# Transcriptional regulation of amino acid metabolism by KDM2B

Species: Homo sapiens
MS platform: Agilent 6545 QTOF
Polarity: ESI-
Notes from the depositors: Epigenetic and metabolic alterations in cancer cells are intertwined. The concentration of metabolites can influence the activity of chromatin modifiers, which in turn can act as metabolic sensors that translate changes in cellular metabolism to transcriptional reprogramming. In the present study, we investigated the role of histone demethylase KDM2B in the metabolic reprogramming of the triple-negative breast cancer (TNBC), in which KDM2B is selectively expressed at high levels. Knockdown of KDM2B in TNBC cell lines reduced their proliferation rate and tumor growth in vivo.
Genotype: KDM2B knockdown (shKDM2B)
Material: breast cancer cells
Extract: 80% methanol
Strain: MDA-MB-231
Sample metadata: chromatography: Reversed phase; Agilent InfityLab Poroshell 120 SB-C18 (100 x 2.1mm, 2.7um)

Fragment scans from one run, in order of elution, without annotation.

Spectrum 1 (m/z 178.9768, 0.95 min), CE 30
m/z|Relative
58.9932|114
75.0075|22
89.0034|36
90.9962|161
102.9829|19
132.9538|21
134.9865|1000
150.9525|80
152.9601|22
178.9770|275

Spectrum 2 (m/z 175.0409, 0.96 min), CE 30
m/z|Relative
61.9868|11
72.9915|11
100.0076|37
101.0033|69
118.9646|74
145.0282|19
146.0258|85
146.9610|1000
147.9632|20
175.0413|178

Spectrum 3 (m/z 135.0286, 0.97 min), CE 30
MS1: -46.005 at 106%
m/z|Relative
53.3058|351
56.7289|358
60.2644|374
71.3644|961
85.5879|444
135.0280|1000

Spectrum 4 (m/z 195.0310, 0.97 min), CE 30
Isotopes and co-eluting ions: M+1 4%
m/z|Relative
61.0087|432
75.0068|340
89.0034|1000
116.9982|502
130.9913|864
148.9839|661
166.9427|282
190.9991|442
193.0154|359
195.0302|348

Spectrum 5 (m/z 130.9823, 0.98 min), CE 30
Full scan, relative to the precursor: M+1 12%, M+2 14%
m/z|Relative
56.0569|677
56.9831|573
72.9113|637
102.9879|1000

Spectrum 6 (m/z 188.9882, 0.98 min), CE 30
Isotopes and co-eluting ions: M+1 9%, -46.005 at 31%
m/z|Relative
72.9916|13
101.0036|33
101.9509|26
114.9875|200
115.9893|14
132.9160|11
142.9829|1000
143.9838|74
144.9424|14
146.0109|30

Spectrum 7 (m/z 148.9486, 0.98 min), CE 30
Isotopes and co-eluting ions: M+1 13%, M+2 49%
m/z|Relative
104.9587|629
120.9535|1000
121.9541|252
130.0195|151
148.9496|201

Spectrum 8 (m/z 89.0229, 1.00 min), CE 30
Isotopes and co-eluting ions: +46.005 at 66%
m/z|Relative
57.9914|122
60.9915|208
72.9916|162
84.9442|104
89.0233|1000

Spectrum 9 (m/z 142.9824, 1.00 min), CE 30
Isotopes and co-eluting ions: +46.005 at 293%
m/z|Relative
69.9494|180
114.9876|1000
115.9881|218
131.1689|68
142.9830|154

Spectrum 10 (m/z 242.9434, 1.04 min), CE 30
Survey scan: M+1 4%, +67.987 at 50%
m/z|Relative
146.9610|563
174.9557|1000
175.9575|21

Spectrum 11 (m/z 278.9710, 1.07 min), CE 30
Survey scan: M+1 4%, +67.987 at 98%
m/z|Relative
75.0075|1000
76.0107|16
112.9846|71
142.9956|537
143.9986|14

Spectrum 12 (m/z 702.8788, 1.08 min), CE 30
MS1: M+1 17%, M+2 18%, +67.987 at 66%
m/z|Relative
112.9838|174
142.9944|65
158.9780|553
159.9787|39
180.9715|28
210.9819|16
226.9659|1000
227.9680|80
248.9588|28
294.9535|160

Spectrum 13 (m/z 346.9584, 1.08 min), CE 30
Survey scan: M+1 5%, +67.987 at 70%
m/z|Relative
75.0075|456
78.9574|11
112.9849|154
142.9943|1000
143.9986|24
210.9702|22

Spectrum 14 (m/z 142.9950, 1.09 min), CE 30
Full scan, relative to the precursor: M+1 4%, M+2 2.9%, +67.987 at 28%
m/z|Relative
55.2271|94
70.6921|372
75.0074|1000
80.3279|87
83.8215|123
85.2114|104
97.7162|112

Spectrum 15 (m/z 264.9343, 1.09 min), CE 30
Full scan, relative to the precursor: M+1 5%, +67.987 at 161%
m/z|Relative
61.9871|11
112.9848|1000
113.9882|21
128.9587|14
166.9733|11
218.9040|11

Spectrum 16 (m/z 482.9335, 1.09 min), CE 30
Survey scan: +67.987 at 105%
m/z|Relative
75.0074|138
78.9574|47
112.9849|294
142.9944|1000
158.9248|47
210.9848|52
276.9097|48
278.9135|33
344.8969|29
446.8495|47

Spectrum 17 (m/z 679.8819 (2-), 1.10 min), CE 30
m/z|Relative
112.9847|1000
158.9778|305
226.9656|285
248.9588|321
254.9166|325
322.9027|305
344.8961|241
412.8817|398
480.8752|383
548.8612|373

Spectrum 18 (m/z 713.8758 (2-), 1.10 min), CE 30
m/z|Relative
102.9550|180
112.9848|1000
180.9715|127
238.9330|303
248.9587|210
480.8672|240
526.8270|183
548.8613|215
882.6577|164
950.6475|183

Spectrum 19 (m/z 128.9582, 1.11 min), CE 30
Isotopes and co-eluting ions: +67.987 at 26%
m/z|Relative
59.4174|278
61.9524|235
66.1138|220
70.3361|1000
80.4640|246
118.5450|228

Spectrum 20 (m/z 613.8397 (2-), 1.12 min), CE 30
m/z|Relative
92.9266|1000
94.9235|642
96.9682|428
102.9551|197
154.9274|205
460.7937|499
462.7903|239
486.7701|454
504.7791|407
542.7164|298

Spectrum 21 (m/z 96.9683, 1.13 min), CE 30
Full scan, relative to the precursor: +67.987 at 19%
m/z|Relative
69.8385|21
78.9574|1000
96.9684|176

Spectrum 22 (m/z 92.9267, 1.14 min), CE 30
m/z|Relative
50.6363|13
64.7134|12
70.0866|12
72.3745|18
92.9267|1000

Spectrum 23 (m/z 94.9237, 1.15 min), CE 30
m/z|Relative
54.5380|15
55.5937|14
56.4290|13
62.7175|11
94.9236|1000

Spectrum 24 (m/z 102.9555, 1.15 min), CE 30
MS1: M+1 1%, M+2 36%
m/z|Relative
60.4838|509
63.5415|480
72.0799|1000
87.8699|527
89.3725|459
101.4170|530
102.9552|937

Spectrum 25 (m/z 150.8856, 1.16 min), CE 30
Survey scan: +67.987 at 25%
m/z|Relative
92.9267|1000

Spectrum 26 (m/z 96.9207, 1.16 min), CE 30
m/z|Relative
78.9575|1000
96.9204|269

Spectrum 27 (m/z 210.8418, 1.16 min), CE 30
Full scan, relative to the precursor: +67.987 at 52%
m/z|Relative
92.9267|973
94.9236|1000
150.8857|10
152.8826|34

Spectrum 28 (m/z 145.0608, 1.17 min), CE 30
m/z|Relative
97.9457|241
102.0545|906
127.0508|736
128.0345|955
145.0616|1000

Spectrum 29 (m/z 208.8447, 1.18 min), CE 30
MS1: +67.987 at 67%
m/z|Relative
92.9267|1000
150.8855|21

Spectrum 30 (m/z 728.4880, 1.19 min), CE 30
m/z|Relative
92.9266|1000
94.9235|738
96.9202|95
150.8855|132
152.8831|105
266.8049|113
268.8013|244
270.7978|122
432.7233|86
434.7195|121

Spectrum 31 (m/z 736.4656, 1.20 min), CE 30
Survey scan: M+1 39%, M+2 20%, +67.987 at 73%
m/z|Relative
92.9267|1000
94.9236|629
96.9204|113
150.8861|107
152.8828|129
210.8420|77
266.8068|128
268.8010|301
270.7983|206
326.7619|77

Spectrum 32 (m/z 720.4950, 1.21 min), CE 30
m/z|Relative
92.9267|1000
94.9236|724
96.9204|121
150.8856|79
152.8829|78
268.8013|77
430.7329|65
432.7231|104
434.7201|79
507.8214|86

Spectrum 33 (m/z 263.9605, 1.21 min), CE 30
m/z|Relative
82.9527|111
92.9267|67
94.9236|1000
96.9204|99
145.0615|317
146.0444|70
168.0259|185
205.0155|44
225.9862|88
227.9842|94

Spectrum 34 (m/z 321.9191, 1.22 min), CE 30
m/z|Relative
78.9573|226
92.9266|480
94.9235|1000
96.9204|68
145.0615|257
154.9274|173
203.0203|184
225.9864|102
227.9836|49
260.8922|59

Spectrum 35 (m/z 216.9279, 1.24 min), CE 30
m/z|Relative
78.9574|299
89.0232|19
96.9684|1000
156.9238|13
168.0428|31
198.9183|101

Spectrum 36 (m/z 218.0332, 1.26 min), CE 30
m/z|Relative
71.0122|34
78.9574|594
89.0233|92
92.9267|187
96.9684|1000
98.9724|74
145.0614|44
168.0425|389
181.0706|41
198.9184|73

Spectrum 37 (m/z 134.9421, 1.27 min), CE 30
m/z|Relative
59.0125|58
72.9916|141
75.0075|1000
87.0075|36
89.0225|35
96.9685|405
117.0186|74

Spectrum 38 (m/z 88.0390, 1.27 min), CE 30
m/z|Relative
59.0125|60
60.9915|81
88.0388|1000

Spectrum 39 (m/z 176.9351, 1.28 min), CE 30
m/z|Relative
78.9574|1000
87.0075|13
118.0495|14
133.0309|14
143.0447|21
158.9248|371
176.9347|536

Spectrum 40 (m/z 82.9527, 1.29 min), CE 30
m/z|Relative
66.9576|46
82.9526|1000

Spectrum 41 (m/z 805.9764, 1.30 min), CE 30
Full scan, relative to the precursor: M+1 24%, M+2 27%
m/z|Relative
92.9268|806
94.9235|555
238.9118|207
262.9099|335
322.8485|354
340.8622|242
364.8611|1000
436.8861|225
503.9504|344
628.0629|215

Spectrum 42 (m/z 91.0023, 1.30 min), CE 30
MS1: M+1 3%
m/z|Relative
50.3620|178
53.7901|187
71.5041|350
72.9918|1000

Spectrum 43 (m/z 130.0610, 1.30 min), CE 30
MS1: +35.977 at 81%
m/z|Relative
67.0949|67
88.0389|1000
89.0432|75
109.0459|63

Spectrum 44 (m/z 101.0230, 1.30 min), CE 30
m/z|Relative
59.0125|512
71.0123|378
73.0279|1000
80.0833|137

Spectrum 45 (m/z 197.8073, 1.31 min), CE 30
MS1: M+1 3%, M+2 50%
m/z|Relative
78.9574|105
96.9684|10
98.9724|8
160.8403|270
161.8416|13
162.8380|738
163.8399|11
197.8081|1000

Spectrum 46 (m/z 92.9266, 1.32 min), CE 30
m/z|Relative
63.2910|12
63.6738|14
65.2635|13
71.2296|13
72.3693|24
82.7381|16
90.5296|14
92.9267|1000

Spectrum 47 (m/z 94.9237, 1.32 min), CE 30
m/z|Relative
94.9236|1000

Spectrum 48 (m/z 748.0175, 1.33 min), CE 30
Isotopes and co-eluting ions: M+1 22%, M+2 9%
m/z|Relative
92.9267|281
94.9235|217
238.9115|237
262.9100|370
322.9309|216
402.0009|900
424.9744|533
444.0042|354
585.0496|385
628.0620|1000

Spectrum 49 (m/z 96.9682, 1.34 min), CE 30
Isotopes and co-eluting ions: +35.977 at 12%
m/z|Relative
78.9574|1000
96.9684|204

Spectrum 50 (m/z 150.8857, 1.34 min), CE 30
m/z|Relative
92.9267|1000

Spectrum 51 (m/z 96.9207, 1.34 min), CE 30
m/z|Relative
78.9574|1000

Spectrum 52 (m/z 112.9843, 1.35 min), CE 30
m/z|Relative
68.9943|1000
71.9101|29
85.0281|26
112.9837|48

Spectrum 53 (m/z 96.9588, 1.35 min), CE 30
m/z|Relative
78.9574|1000

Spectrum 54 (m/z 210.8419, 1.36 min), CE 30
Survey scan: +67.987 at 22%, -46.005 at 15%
m/z|Relative
92.9267|944
94.9236|1000
112.9849|10
150.8856|10
152.8821|35

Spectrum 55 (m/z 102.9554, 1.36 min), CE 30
m/z|Relative
55.8291|210
61.8222|196
66.3413|203
67.2207|224
70.2232|1000
74.6122|241
74.9606|270

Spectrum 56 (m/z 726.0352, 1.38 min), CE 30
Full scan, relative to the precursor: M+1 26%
m/z|Relative
78.9574|170
92.9270|363
94.9237|276
401.9943|789
424.9744|540
444.0070|299
495.0244|245
585.0516|443
606.0716|288
628.0605|1000

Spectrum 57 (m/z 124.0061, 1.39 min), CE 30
m/z|Relative
58.0551|80
79.9557|298
109.9294|83
118.0653|80
124.0055|1000

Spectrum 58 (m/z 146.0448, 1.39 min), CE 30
m/z|Relative
73.0289|216
102.0545|1000
128.0345|526
146.0443|358

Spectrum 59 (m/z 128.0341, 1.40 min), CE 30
m/z|Relative
57.6797|182
69.9322|1000
102.8018|180
103.3656|206
111.6235|193
118.6798|210
128.0345|809

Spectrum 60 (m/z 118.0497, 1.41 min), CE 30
m/z|Relative
59.0125|394
72.0074|795
72.9916|848
74.0234|1000
